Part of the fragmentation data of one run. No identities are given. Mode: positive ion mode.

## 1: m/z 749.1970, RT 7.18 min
Mass	Relative
112.121	20
116.074	12
143.083	15
149.023	13
190.076	14
207.070	21
208.140	12
256.979	20
265.115	20
449.237	11
466.225	19
471.452	26
509.217	15
514.158	15
523.634	16
541.818	13
577.290	17
582.385	13
587.326	12
642.223	14
663.226	15
669.459	12
675.221	17
705.080	17
713.042	14
720.341	20
726.963	15
749.207	999

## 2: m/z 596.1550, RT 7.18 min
Mass	Relative
97.027	29
149.019	77
149.031	124
202.058	59
207.064	50
207.075	67
265.106	764
265.128	35
266.109	48
266.119	38
278.099	46
287.086	63
287.099	66
301.071	53
305.104	41
347.124	34
350.124	138
372.106	168
422.130	52
453.117	324
453.144	34
454.126	54
465.117	46
508.166	38
524.152	999
525.146	127
525.170	189
554.306	41

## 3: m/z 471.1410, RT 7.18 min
Mass	Relative
110.070	57
124.118	44
147.069	37
149.014	55
149.024	399
150.036	38
189.048	38
189.057	82
190.059	42
207.066	632
229.055	126
235.114	37
236.119	41
247.099	64
248.094	54
253.131	38
265.109	999
266.103	39
297.042	58
323.143	39
323.158	53
324.154	43
361.306	47
414.153	58
414.176	50
424.264	38
430.229	37
454.232	49

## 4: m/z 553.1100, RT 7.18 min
Mass	Relative
149.026	96
171.005	25
207.065	382
229.048	999
230.052	99
355.087	36
363.109	27
395.071	166
395.083	60
413.113	37
413.126	71
413.142	45
435.108	204
436.115	28
453.114	82
454.133	28

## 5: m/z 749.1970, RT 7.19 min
Mass	Relative
123.081	347
187.047	500
191.120	403
207.075	513
209.146	361
265.104	361
269.093	680
291.049	430
355.151	957
390.110	416
413.129	541
420.141	361
449.765	513
462.900	347
482.242	500
507.206	583
511.205	458
530.195	500
547.319	375
551.393	347
601.886	361
628.363	597
638.288	361
641.202	583
674.209	999
708.267	500
714.727	403
732.370	375

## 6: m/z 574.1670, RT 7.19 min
Mass	Relative
144.068	238
145.066	90
149.023	660
183.068	99
189.059	88
191.076	147
207.067	734
265.108	999
267.978	125
287.140	125
322.061	173
329.138	92
330.145	114
332.201	159
350.129	469
351.219	194
373.074	123
400.213	88
420.215	109
457.101	277
475.094	293
475.115	109
492.216	128
499.196	102
505.197	133
515.217	170
527.237	118
534.307	144

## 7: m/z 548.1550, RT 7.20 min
Mass	Relative
89.058	49
101.022	84
149.024	231
159.064	134
160.069	50
177.117	138
189.057	51
207.065	792
208.043	46
208.072	82
247.097	78
250.059	60
265.110	78
289.144	46
297.045	96
339.228	49
347.143	46
355.082	240
355.096	73
365.123	59
387.249	50
406.872	51
413.123	999
414.126	175
489.208	51
491.257	54
501.281	51
530.388	45

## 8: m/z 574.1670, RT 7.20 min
Mass	Relative
86.040	107
89.066	128
144.063	171
144.071	205
149.021	439
149.030	217
150.030	110
207.057	134
207.069	512
208.074	178
215.271	107
225.047	94
265.108	999
297.058	112
322.171	97
359.017	131
362.337	107
384.753	118
399.296	115
416.227	118
458.223	104
475.091	120
475.108	272
497.971	107
535.745	206
547.248	115
565.836	157
574.172	167

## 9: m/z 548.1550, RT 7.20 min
Mass	Relative
102.067	50
121.061	99
149.022	194
149.030	299
159.065	161
182.074	67
189.055	59
207.065	593
208.072	86
221.116	76
249.112	56
265.122	85
269.099	50
275.068	78
297.049	66
305.172	69
348.112	47
355.076	122
355.091	190
364.109	50
376.228	78
413.116	526
413.133	999
414.119	211
414.139	59
458.227	47
465.267	52
501.253	50

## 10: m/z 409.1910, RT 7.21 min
Mass	Relative
70.065	886
97.038	716
109.109	810
113.057	622
115.097	923
127.045	565
149.026	622
181.135	546
185.125	923
221.090	622
240.130	509
249.121	866
281.120	999
291.217	678
297.144	546
301.111	622
318.114	866
327.123	848
327.201	527
338.240	810
349.279	810
350.765	546
352.143	942
364.242	622
369.070	980
369.131	848
369.180	641
392.192	527

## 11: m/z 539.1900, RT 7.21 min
Mass	Relative
83.095	173
98.029	156
100.113	149
150.097	214
175.108	207
202.947	129
207.061	289
229.048	129
239.128	149
247.060	137
247.070	454
247.083	157
261.075	155
261.086	546
274.160	160
280.143	143
290.754	224
301.117	544
315.134	999
331.129	180
341.254	160
382.110	132
430.843	336
440.273	305
441.107	204
453.001	166
469.355	197
485.322	136

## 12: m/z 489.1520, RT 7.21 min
Mass	Relative
149.023	626
150.030	84
189.055	56
207.067	999
208.075	54
209.095	22
265.100	116
265.109	310
266.110	74
297.033	50
297.051	27
298.045	38
317.169	23
323.154	29
327.205	23
337.030	33
339.101	25
349.111	29
355.077	76
367.122	25
369.252	21
391.201	41
393.089	61
393.103	62
429.161	22
429.287	24
443.244	23
449.169	43

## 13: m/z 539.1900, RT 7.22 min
Mass	Relative
149.035	191
158.082	174
167.119	174
203.089	183
207.065	141
237.123	177
247.073	312
261.084	999
266.120	165
273.161	153
293.125	165
301.115	639
315.130	422
322.257	135
353.157	165
368.784	135
381.243	138
420.109	144
431.216	130
440.269	666
441.271	241
441.282	124
459.190	127
499.266	174
509.695	127
509.782	221
521.211	127
522.254	171

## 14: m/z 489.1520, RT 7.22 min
Mass	Relative
149.024	704
150.024	22
150.033	34
189.047	30
189.057	144
191.963	27
207.066	999
208.070	100
210.072	21
247.092	22
265.108	595
266.113	85
297.036	110
297.054	36
312.271	29
321.138	25
323.147	23
349.107	42
355.086	116
356.085	22
356.098	20
361.299	21
471.166	42

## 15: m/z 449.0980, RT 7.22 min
Mass	Relative
98.103	169
113.061	119
114.091	93
141.087	86
149.023	383
161.131	79
163.077	92
179.031	109
193.081	82
197.101	207
207.066	633
207.076	206
229.045	629
229.056	999
230.054	136
250.048	119
251.130	92
254.223	134
256.259	141
261.115	111
261.128	79
337.028	155
347.168	79
375.198	115
386.311	111
389.224	79
397.196	92
414.201	98

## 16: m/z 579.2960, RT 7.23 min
Mass	Relative
93.076	651
114.095	753
157.051	536
208.070	420
263.130	463
265.107	536
271.090	492
305.108	449
320.265	594
355.690	999
357.228	478
362.219	623
375.221	666
390.232	507
422.290	637
447.210	507
462.017	811
469.811	521
471.247	724
488.309	492
493.142	869
493.222	449
509.273	550
511.134	738
531.310	781
533.144	623
536.308	434
550.280	478

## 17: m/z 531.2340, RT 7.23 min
Mass	Relative
121.103	39
135.085	47
145.104	42
147.120	54
149.018	40
189.059	39
207.059	44
207.066	103
253.040	66
265.108	60
271.055	160
271.072	129
307.153	75
355.081	173
365.113	57
386.212	38
413.114	83
415.144	58
445.260	49
450.239	40
481.093	312
487.268	38
490.195	39
491.238	999
491.740	348
514.201	50
514.304	57
531.237	293

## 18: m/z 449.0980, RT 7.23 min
Mass	Relative
81.078	85
128.026	104
135.077	87
149.024	999
171.006	280
171.016	223
173.138	214
201.093	82
207.066	608
229.047	915
229.068	117
229.119	94
231.062	141
233.046	97
300.185	97
315.112	104
317.082	127
344.357	80
349.162	87
350.196	153
370.328	99
376.150	90
382.705	130
389.188	141
393.107	99
402.254	127
408.169	99
449.094	120

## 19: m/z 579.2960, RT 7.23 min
Mass	Relative
109.106	231
128.066	231
217.116	393
233.017	359
254.209	231
260.149	333
281.086	999
317.044	282
352.147	316
359.703	248
367.041	239
380.164	231
415.238	222
461.872	564
470.166	231
470.299	282
486.739	290
495.332	478
499.215	495
518.214	350
536.487	239
543.411	239
547.273	325
549.287	273
561.136	325
561.259	401
561.362	410
562.314	397

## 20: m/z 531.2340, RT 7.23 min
Mass	Relative
84.044	22
123.120	32
139.120	24
144.031	26
171.052	21
189.121	21
207.061	34
207.072	67
262.056	45
265.124	26
271.056	161
279.136	26
282.168	43
284.098	50
291.121	28
321.126	22
333.222	38
335.039	27
395.054	29
418.212	24
440.211	22
442.267	40
481.067	46
481.091	274
491.241	999
491.738	399
491.764	83
513.229	46

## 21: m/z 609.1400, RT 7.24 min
Mass	Relative
149.023	98
149.032	37
157.051	219
179.031	802
180.037	26
207.066	138
229.046	46
265.106	999
266.111	83
287.088	31
305.098	41
385.090	340
386.092	34
453.114	294

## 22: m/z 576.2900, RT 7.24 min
Mass	Relative
96.083	400
135.064	391
161.134	282
162.065	481
193.048	672
207.060	354
207.077	391
246.122	418
261.032	300
265.110	381
286.127	436
339.067	372
344.258	436
351.190	336
357.141	345
383.136	345
384.213	554
388.133	999
438.257	336
449.250	472
455.241	282
470.238	409
471.290	418
492.237	282
519.178	327
537.316	636
547.266	327
558.380	336

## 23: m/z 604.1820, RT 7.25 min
Mass	Relative
99.007	53
135.083	23
149.017	99
149.026	341
157.052	999
158.048	26
158.057	23
177.165	31
189.057	37
207.066	550
208.067	31
265.108	657
266.114	39
278.083	27
313.118	34
355.081	37
355.235	24
363.109	206
364.117	32
395.150	28
413.122	165
423.364	41
433.340	34
441.380	51
491.248	46
570.402	23
573.815	49
604.182	26

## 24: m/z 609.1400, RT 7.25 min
Mass	Relative
99.009	27
149.024	158
157.048	168
157.058	49
179.032	913
180.038	43
207.067	123
229.045	28
265.107	999
266.106	41
266.117	37
385.090	340
386.092	50
453.116	267
454.123	43
493.157	27

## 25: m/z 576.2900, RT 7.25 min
Mass	Relative
144.072	266
157.050	295
175.064	388
198.048	288
207.065	322
211.136	230
265.104	488
270.186	273
289.011	223
295.177	374
299.182	453
305.154	546
310.149	280
321.144	244
349.204	446
369.115	230
372.261	216
393.089	244
419.705	999
442.103	280
457.167	223
485.193	216
526.267	280
529.298	302
538.753	295
541.191	403
547.097	237
558.174	208

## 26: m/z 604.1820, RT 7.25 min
Mass	Relative
99.006	112
99.014	32
113.068	35
135.119	32
147.110	36
149.023	325
149.030	82
150.027	45
157.049	999
158.064	55
191.180	32
207.066	684
208.064	33
208.076	51
227.190	32
240.185	33
247.097	44
265.108	570
266.111	52
266.121	52
363.107	198
363.127	49
364.117	55
413.120	62
423.367	81
441.371	31
446.717	37
493.034	46

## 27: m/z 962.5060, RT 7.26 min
Mass	Relative
129.054	287
147.064	179
159.039	142
491.242	165
599.398	352
660.293	525
660.775	208
660.795	417
720.920	165
724.298	240
725.813	184
733.312	685
733.803	335
733.823	253
733.851	247
734.314	409
734.811	179
793.952	227
801.453	184
808.444	198
808.939	694
809.454	421
816.931	420
816.963	238
889.473	647
889.965	999
890.467	417
890.968	148

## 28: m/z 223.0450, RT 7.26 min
Mass	Relative
77.037	104
93.978	193
97.949	162
97.969	347
97.976	118
106.070	163
115.052	122
116.050	76
118.075	97
121.028	999
128.065	102
129.035	580
135.082	94
135.968	79
137.964	107
140.964	104
153.071	226
165.069	145
167.084	84
167.093	110
168.089	173
177.069	104
178.074	233
179.069	81
179.091	160
207.107	104
208.107	242
209.132	94

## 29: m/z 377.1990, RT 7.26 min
Mass	Relative
81.074	458
98.095	570
107.091	607
112.111	483
121.031	322
129.066	694
143.114	310
157.047	372
163.072	433
163.115	644
164.070	520
165.088	310
173.055	310
175.115	334
183.170	830
189.007	310
194.118	458
214.072	396
218.155	433
226.090	458
231.100	310
271.208	372
282.700	310
288.188	446
290.029	359
319.096	446
323.194	310
377.195	999

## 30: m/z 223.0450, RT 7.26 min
Mass	Relative
69.000	89
77.038	214
77.044	154
97.965	139
97.973	355
103.054	460
104.059	148
106.067	158
119.085	86
121.028	999
121.034	389
122.037	155
127.097	127
129.034	265
129.042	178
138.973	86
140.961	151
152.064	241
160.123	86
162.062	100
164.121	113
165.062	127
165.085	148
167.085	275
177.073	86
178.081	677
179.092	86
208.107	149

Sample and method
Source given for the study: cover crops
Preparation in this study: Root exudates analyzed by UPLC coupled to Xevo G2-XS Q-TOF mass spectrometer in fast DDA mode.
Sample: material: root exudate
Study: CoverCrop RootExudates LCMS/MS DDA
Tags: cover crops
